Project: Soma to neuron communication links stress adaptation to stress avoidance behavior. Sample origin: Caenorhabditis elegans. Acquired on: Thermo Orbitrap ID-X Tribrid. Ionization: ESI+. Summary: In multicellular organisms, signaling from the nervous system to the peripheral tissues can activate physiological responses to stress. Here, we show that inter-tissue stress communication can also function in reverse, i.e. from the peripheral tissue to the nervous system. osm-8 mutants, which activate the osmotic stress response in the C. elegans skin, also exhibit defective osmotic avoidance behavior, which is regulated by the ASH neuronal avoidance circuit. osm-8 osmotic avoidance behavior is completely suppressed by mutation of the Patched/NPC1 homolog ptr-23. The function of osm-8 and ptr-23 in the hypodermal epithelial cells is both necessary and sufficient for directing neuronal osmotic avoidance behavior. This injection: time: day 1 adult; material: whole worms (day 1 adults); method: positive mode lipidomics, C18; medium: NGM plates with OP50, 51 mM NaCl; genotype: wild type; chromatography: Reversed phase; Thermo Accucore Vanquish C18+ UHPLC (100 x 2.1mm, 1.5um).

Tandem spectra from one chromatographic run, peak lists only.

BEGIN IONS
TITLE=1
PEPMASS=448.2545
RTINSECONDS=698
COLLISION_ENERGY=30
54.6643 62
82.9753 72
88.1121 100
173.3690 66
177.8983 60
END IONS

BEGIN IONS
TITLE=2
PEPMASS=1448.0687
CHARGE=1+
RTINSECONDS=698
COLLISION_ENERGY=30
184.0723 100
299.0278 27
371.3874 22
717.1191 24
1342.5438 25
1421.2550 22
END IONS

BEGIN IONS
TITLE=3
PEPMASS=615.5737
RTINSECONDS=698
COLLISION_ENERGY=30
71.7319 81
84.6202 94
87.5769 94
159.7808 86
338.9227 100
450.4622 91
END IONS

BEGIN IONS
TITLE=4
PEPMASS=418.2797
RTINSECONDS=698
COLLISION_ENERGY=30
80.0027 73
88.1119 100
120.5672 60
321.2581 71
END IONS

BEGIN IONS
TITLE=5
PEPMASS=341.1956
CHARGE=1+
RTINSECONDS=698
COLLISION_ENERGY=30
63.3348 82
67.6251 80
173.3875 100
END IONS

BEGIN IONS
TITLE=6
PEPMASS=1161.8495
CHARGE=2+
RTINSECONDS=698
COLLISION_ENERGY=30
159.9682 26
175.1671 22
184.0734 100
243.0211 24
356.8013 28
484.7100 27
559.6558 26
597.4821 41
END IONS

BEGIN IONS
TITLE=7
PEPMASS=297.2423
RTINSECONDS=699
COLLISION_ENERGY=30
66.8778 71
279.2307 100
END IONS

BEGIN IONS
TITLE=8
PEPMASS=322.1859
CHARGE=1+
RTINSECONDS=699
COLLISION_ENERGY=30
59.8135 98
90.2838 95
154.5569 100
203.6970 89
END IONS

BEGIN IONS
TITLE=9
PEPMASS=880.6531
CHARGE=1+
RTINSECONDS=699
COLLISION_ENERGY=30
133.2043 8
136.3045 8
149.6521 9
184.0730 100
822.5962 11
END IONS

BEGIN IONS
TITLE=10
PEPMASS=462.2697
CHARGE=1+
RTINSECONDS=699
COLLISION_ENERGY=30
51.5651 89
53.3271 89
54.7980 78
60.1502 100
64.5556 84
75.9208 80
139.0778 83
233.8429 81
257.5562 81
END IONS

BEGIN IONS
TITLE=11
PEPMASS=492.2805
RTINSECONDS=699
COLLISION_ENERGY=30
55.3365 98
59.2762 93
60.3413 100
67.4517 98
196.3916 98
213.9733 88
255.6161 92
484.3643 96
END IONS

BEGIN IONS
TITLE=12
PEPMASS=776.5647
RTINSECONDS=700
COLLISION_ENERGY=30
86.0963 6
131.1287 3
133.0845 3
146.9821 8
172.8392 3
184.0730 100
185.0761 26
186.0775 27
187.0809 4
337.2737 14
564.6926 3
577.5147 4
END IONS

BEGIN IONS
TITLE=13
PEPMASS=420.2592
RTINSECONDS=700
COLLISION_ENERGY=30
90.5388 100
119.1163 93
130.7387 92
180.5882 93
284.3981 98
389.6865 97
END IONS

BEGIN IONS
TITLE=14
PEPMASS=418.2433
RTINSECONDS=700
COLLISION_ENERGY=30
62.1258 100
82.2972 86
85.5024 87
89.2150 86
214.3360 100
END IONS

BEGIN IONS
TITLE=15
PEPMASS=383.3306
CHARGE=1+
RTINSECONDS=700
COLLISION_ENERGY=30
58.4877 30
68.6209 29
179.2384 30
302.6812 28
383.3304 100
END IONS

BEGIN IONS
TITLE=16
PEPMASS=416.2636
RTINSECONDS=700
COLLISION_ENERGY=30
50.6024 74
59.5771 71
60.8806 80
63.8336 84
65.3599 84
74.3242 75
88.1122 100
206.5241 81
236.7844 86
361.4867 75
401.9168 93
END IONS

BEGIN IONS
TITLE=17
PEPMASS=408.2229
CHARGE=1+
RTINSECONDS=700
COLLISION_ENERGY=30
121.8650 92
158.3409 100
262.5850 85
END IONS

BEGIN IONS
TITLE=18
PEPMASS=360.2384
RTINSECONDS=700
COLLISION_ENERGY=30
58.7170 100
68.3147 86
72.2142 89
180.8892 89
258.0081 90
END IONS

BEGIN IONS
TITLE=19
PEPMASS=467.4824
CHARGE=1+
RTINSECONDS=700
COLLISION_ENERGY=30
70.9113 100
74.6348 85
95.9891 84
END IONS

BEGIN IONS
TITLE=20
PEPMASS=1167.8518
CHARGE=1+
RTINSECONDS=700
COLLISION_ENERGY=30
146.9819 50
184.0735 100
304.3124 34
410.5052 35
598.1288 39
1028.5216 37
END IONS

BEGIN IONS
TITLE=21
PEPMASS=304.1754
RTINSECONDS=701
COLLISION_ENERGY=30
66.9738 84
140.0272 93
169.1071 92
223.1458 100
END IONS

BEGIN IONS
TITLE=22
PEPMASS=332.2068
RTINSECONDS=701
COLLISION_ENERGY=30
63.8957 73
88.1126 100
120.0655 84
169.0875 93
282.3495 82
END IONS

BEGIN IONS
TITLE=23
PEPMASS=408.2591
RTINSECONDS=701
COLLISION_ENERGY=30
56.0451 87
92.0602 95
221.1416 100
END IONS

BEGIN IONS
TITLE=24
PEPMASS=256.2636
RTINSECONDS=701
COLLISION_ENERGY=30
52.3516 26
60.0487 26
101.0185 19
228.3768 27
256.2615 100
END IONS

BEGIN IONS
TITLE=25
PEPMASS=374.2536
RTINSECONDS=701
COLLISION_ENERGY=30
51.9362 55
65.0904 60
88.1117 100
169.0850 50
285.2895 58
END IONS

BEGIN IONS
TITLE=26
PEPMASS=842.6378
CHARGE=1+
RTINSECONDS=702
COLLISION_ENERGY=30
118.0521 5
146.9816 9
184.0731 100
200.9853 6
211.9323 6
280.2508 5
418.4149 5
461.5336 6
659.5061 8
END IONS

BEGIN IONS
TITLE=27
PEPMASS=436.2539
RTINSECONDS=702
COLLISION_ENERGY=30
71.0852 28
149.0236 100
173.1370 27
400.7371 25
END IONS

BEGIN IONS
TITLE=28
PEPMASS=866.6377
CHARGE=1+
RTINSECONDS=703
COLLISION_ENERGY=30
170.8722 11
184.0732 100
389.7662 12
486.9330 11
494.8875 10
657.6620 12
END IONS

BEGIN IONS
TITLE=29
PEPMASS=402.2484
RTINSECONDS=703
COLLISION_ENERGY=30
56.1907 89
63.2367 90
151.2925 88
152.6957 94
172.2983 100
277.9835 98
END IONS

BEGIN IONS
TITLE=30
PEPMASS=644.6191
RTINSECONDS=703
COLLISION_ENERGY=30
80.0897 37
89.0597 100
133.0863 58
539.7649 36
END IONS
